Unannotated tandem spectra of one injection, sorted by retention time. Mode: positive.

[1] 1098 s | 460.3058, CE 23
<pre>
50.002(55)
55.081(50)
82.945(82)
132.099(58)
186.152(64)
419.855(64)
460.305(100)
</pre>

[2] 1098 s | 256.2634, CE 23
<pre>
256.186(1)
256.263(100)
</pre>

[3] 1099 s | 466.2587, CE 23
<pre>
107.967(100)
268.734(50)
381.167(97)
460.684(60)
</pre>

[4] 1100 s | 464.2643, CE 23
<pre>
53.533(100)
75.427(81)
99.820(95)
106.825(98)
127.668(77)
202.725(76)
</pre>

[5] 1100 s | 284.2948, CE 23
<pre>
284.295(100)
</pre>

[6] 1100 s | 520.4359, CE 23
<pre>
82.884(93)
100.903(100)
148.906(92)
271.276(99)
</pre>

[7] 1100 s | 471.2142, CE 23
<pre>
67.907(2)
103.891(2)
127.995(2)
198.778(2)
215.212(2)
257.315(2)
278.052(2)
399.769(2)
455.953(2)
471.214(100)
</pre>

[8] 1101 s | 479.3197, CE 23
<pre>
53.988(88)
58.085(88)
67.021(90)
121.892(100)
157.976(87)
172.926(92)
178.834(90)
</pre>

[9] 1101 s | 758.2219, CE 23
<pre>
91.057(5)
149.045(9)
167.056(9)
221.085(13)
225.043(10)
239.095(28)
252.039(5)
281.051(34)
295.103(10)
299.062(100)
341.019(7)
355.071(48)
359.028(52)
415.037(47)
429.089(72)
430.090(6)
503.107(61)
758.218(10)
</pre>

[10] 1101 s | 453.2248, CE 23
<pre>
57.070(4)
71.085(3)
78.013(2)
81.070(6)
95.086(3)
127.111(3)
155.143(3)
157.939(2)
183.174(5)
242.927(2)
383.665(3)
453.224(100)
</pre>

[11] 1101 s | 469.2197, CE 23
<pre>
84.901(2)
112.096(2)
121.849(2)
235.941(2)
265.005(2)
469.219(100)
</pre>

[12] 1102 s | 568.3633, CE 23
<pre>
64.977(15)
65.057(15)
73.984(15)
210.215(14)
333.400(18)
483.271(100)
</pre>

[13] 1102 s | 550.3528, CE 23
<pre>
58.234(76)
121.241(85)
150.759(86)
156.813(89)
212.308(100)
221.265(89)
</pre>

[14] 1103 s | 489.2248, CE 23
<pre>
161.144(1)
196.799(1)
202.066(1)
297.170(1)
364.860(1)
377.188(1)
418.995(1)
421.825(1)
433.250(1)
489.225(100)
</pre>

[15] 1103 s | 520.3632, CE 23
<pre>
102.925(73)
108.964(69)
108.988(65)
146.911(69)
272.714(58)
300.062(100)
322.400(71)
417.886(63)
</pre>

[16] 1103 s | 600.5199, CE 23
<pre>
93.105(75)
185.059(89)
210.900(86)
218.910(100)
424.251(94)
434.143(79)
438.360(77)
</pre>

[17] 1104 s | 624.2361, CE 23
<pre>
72.046(81)
221.085(87)
239.095(91)
295.103(100)
295.146(86)
328.733(85)
407.002(83)
410.808(81)
430.056(81)
432.923(78)
517.612(90)
528.712(88)
562.022(84)
620.448(75)
</pre>

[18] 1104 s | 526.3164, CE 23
<pre>
73.917(7)
81.035(7)
107.967(17)
133.086(12)
327.202(22)
441.189(13)
441.225(100)
442.228(11)
</pre>

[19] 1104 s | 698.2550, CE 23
<pre>
102.128(100)
221.084(28)
239.095(28)
255.230(12)
268.780(14)
295.103(60)
369.123(31)
509.457(39)
554.208(14)
596.516(16)
</pre>

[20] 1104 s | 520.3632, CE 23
<pre>
87.194(74)
93.967(74)
170.664(90)
234.752(100)
368.641(86)
421.465(86)
</pre>

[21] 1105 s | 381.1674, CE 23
<pre>
99.861(1)
381.167(100)
</pre>

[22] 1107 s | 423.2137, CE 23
<pre>
53.081(1)
86.117(1)
89.060(2)
133.086(1)
195.032(1)
379.307(1)
423.214(100)
</pre>

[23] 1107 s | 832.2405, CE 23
<pre>
102.128(8)
110.916(8)
141.860(7)
167.866(7)
199.050(7)
219.174(7)
221.084(15)
239.095(10)
281.052(17)
299.062(23)
355.070(100)
415.036(15)
429.091(15)
459.471(9)
675.116(7)
</pre>

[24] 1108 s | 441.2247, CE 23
<pre>
441.191(5)
441.224(100)
441.298(5)
</pre>

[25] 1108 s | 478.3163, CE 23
<pre>
99.942(80)
120.056(88)
206.082(83)
292.811(98)
378.763(89)
387.845(100)
</pre>

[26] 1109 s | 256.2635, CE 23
<pre>
256.186(1)
256.263(100)
</pre>

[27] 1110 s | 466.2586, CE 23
<pre>
58.074(31)
58.976(30)
63.978(33)
94.019(34)
107.967(57)
163.135(27)
381.167(100)
</pre>

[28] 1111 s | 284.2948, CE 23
<pre>
284.295(100)
</pre>

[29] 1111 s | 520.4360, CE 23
<pre>
98.124(86)
201.070(92)
204.176(100)
359.362(95)
402.985(83)
485.913(82)
</pre>

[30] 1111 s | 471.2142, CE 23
<pre>
84.946(2)
92.957(2)
167.027(2)
179.101(2)
230.198(2)
471.214(100)
</pre>

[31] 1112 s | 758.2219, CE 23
<pre>
149.045(10)
167.056(9)
221.085(12)
225.043(8)
239.095(19)
281.051(26)
295.104(8)
299.062(100)
341.018(10)
355.069(41)
359.028(31)
377.913(4)
415.037(39)
429.089(54)
503.108(45)
562.017(4)
758.224(7)
</pre>

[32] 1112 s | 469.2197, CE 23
<pre>
73.106(2)
155.183(2)
250.741(2)
273.168(2)
358.056(2)
376.420(2)
398.744(2)
469.219(100)
</pre>

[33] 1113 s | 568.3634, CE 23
<pre>
64.977(14)
68.912(14)
84.962(16)
170.158(14)
172.211(16)
303.982(16)
316.308(15)
483.271(100)
513.235(15)
</pre>

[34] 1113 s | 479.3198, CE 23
<pre>
60.970(89)
65.988(95)
90.957(92)
130.148(100)
138.826(84)
143.167(87)
267.078(84)
444.114(84)
</pre>

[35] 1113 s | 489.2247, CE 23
<pre>
126.877(1)
157.054(1)
377.188(1)
418.995(1)
433.249(2)
489.225(100)
</pre>

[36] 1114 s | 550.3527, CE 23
<pre>
165.019(80)
202.187(100)
313.851(92)
532.653(89)
</pre>

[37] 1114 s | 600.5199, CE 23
<pre>
98.081(100)
104.969(78)
132.837(84)
274.090(79)
</pre>

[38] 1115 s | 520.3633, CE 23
<pre>
63.938(94)
63.980(96)
63.998(95)
64.980(96)
146.860(100)
151.138(91)
350.676(94)
436.428(94)
438.180(97)
507.721(100)
</pre>

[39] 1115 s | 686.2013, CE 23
<pre>
73.047(7)
221.084(12)
239.095(21)
295.105(6)
299.060(8)
299.103(6)
341.018(9)
355.070(32)
356.070(21)
357.067(32)
359.028(29)
360.029(10)
361.027(22)
364.793(6)
429.088(50)
430.090(29)
431.086(100)
686.200(14)
</pre>

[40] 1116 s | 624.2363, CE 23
<pre>
75.881(82)
119.894(73)
150.851(75)
255.953(85)
295.104(93)
305.196(91)
478.223(86)
546.807(100)
551.690(80)
</pre>

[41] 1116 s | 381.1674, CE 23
<pre>
380.352(2)
381.167(100)
381.297(7)
381.355(2)
</pre>

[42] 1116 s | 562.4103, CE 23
<pre>
279.220(100)
304.747(100)
342.354(92)
477.660(95)
509.764(97)
</pre>

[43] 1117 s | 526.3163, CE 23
<pre>
107.967(23)
133.086(17)
327.202(24)
393.889(8)
441.225(100)
</pre>

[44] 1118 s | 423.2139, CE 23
<pre>
89.059(2)
132.838(1)
133.086(2)
148.908(1)
241.015(1)
271.947(1)
309.256(1)
423.214(100)
</pre>

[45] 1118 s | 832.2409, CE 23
<pre>
202.089(10)
221.084(11)
239.095(14)
281.052(13)
299.062(23)
316.032(6)
355.070(100)
415.039(9)
429.089(21)
443.525(7)
446.006(7)
466.751(5)
503.108(7)
638.633(7)
</pre>

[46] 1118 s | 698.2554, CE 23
<pre>
95.957(13)
102.128(100)
221.085(23)
225.044(19)
239.095(30)
295.103(38)
369.122(32)
397.332(24)
462.118(14)
481.426(17)
509.457(37)
537.488(29)
</pre>

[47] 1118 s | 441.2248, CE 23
<pre>
441.191(5)
441.224(100)
441.297(5)
</pre>

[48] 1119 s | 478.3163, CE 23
<pre>
52.875(74)
53.065(88)
58.546(77)
59.681(77)
63.326(71)
74.363(100)
237.595(78)
267.822(80)
307.580(90)
338.969(83)
</pre>

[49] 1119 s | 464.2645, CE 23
<pre>
73.957(92)
82.089(80)
98.130(88)
103.974(81)
403.096(100)
</pre>

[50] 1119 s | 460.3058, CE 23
<pre>
50.970(69)
54.081(75)
82.945(100)
97.925(71)
129.938(70)
200.007(77)
220.109(67)
257.922(77)
302.879(69)
314.086(86)
321.905(77)
</pre>

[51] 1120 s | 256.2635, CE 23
<pre>
256.185(1)
256.263(100)
</pre>

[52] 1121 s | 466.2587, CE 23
<pre>
54.069(49)
56.026(45)
90.042(51)
97.911(52)
107.967(76)
127.025(45)
185.780(49)
307.161(51)
352.282(55)
356.043(47)
372.210(53)
379.851(58)
381.168(100)
441.895(68)
448.918(46)
</pre>

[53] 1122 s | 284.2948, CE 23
<pre>
284.295(100)
</pre>

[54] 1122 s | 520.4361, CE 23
<pre>
65.293(90)
73.260(94)
75.744(83)
77.843(94)
79.166(100)
103.676(87)
107.671(97)
152.619(97)
172.184(80)
181.493(98)
181.573(78)
300.063(98)
300.772(86)
</pre>

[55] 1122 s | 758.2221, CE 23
<pre>
149.045(10)
167.056(4)
221.085(10)
225.044(5)
239.095(18)
281.051(31)
290.331(4)
295.104(8)
299.062(100)
341.018(5)
355.071(45)
359.029(35)
375.775(4)
415.037(35)
429.089(50)
503.107(49)
556.740(4)
758.224(7)
</pre>

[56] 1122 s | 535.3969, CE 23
<pre>
122.989(1)
239.011(1)
281.051(2)
299.062(2)
337.896(1)
445.338(1)
450.050(1)
503.107(1)
535.396(100)
</pre>

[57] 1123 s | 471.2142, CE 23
<pre>
91.012(2)
165.958(2)
200.086(2)
234.788(2)
237.133(3)
409.956(2)
471.214(100)
</pre>

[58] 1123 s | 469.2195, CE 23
<pre>
61.024(3)
70.052(3)
195.958(3)
469.220(100)
</pre>

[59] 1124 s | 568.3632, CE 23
<pre>
107.966(22)
123.027(15)
136.966(14)
244.923(16)
293.271(17)
322.298(16)
337.981(16)
372.945(16)
402.738(16)
483.271(100)
</pre>

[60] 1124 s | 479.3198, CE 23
<pre>
93.941(100)
187.197(92)
223.006(95)
356.220(83)
396.359(90)
</pre>

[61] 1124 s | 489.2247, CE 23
<pre>
194.972(1)
264.184(1)
336.123(1)
377.188(1)
378.436(1)
433.250(1)
489.224(100)
</pre>

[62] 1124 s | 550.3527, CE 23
<pre>
83.033(89)
89.998(100)
122.157(86)
154.101(84)
157.846(82)
178.136(84)
389.026(92)
426.236(83)
450.710(84)
</pre>

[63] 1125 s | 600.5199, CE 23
<pre>
87.711(81)
119.262(79)
121.164(62)
133.086(100)
167.209(65)
188.674(68)
204.342(79)
228.636(71)
</pre>

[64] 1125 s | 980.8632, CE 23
<pre>
102.128(100)
142.015(11)
143.056(13)
174.063(12)
324.241(10)
</pre>

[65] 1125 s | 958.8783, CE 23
<pre>
102.128(100)
181.796(17)
182.141(18)
499.611(16)
581.041(15)
590.302(17)
600.581(16)
883.942(18)
</pre>

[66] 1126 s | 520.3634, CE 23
<pre>
72.076(100)
109.014(97)
137.127(98)
214.971(88)
216.218(85)
359.721(84)
</pre>

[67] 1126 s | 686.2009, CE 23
<pre>
95.087(7)
182.154(7)
194.159(7)
221.085(9)
239.095(11)
269.903(8)
301.058(7)
343.015(8)
355.070(36)
356.070(13)
357.068(33)
359.029(30)
360.028(16)
361.027(21)
429.087(42)
430.089(30)
431.087(100)
686.204(12)
</pre>

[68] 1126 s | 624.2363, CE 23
<pre>
70.069(73)
76.066(88)
183.064(72)
295.105(100)
325.926(74)
402.179(71)
579.708(83)
588.565(87)
</pre>

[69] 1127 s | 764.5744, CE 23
<pre>
85.101(5)
102.128(100)
202.089(7)
371.668(4)
607.391(12)
663.452(21)
725.825(5)
</pre>

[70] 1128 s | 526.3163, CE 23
<pre>
76.922(7)
80.970(6)
104.021(8)
107.967(20)
133.086(12)
194.895(7)
211.890(7)
215.062(6)
327.201(19)
408.287(6)
411.102(7)
429.884(7)
441.224(100)
</pre>

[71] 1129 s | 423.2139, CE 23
<pre>
52.909(1)
59.048(1)
67.911(1)
89.060(2)
127.118(1)
133.086(1)
264.764(1)
354.073(1)
363.789(1)
423.214(100)
</pre>

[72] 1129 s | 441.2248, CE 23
<pre>
441.191(4)
441.224(100)
441.298(6)
</pre>

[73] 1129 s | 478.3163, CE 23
<pre>
56.023(78)
100.091(77)
114.134(77)
148.118(72)
183.176(71)
411.183(100)
472.376(89)
472.418(86)
</pre>

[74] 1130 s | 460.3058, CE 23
<pre>
74.899(70)
117.029(65)
133.842(66)
168.874(65)
460.305(100)
</pre>

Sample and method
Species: Homo sapiens
Acquired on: Thermo Orbitrap Exploris 240
Strain: HFF-hTERT fibroblasts
Material: cultured fibroblast cells
Time: 24 hours post infection
Treatment: mock infection
Run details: infection status: Uninfected; chromatography: Reversed phase; Phenomenex Kinetex C18 (100 x 2.1mm,2.6um)
Title: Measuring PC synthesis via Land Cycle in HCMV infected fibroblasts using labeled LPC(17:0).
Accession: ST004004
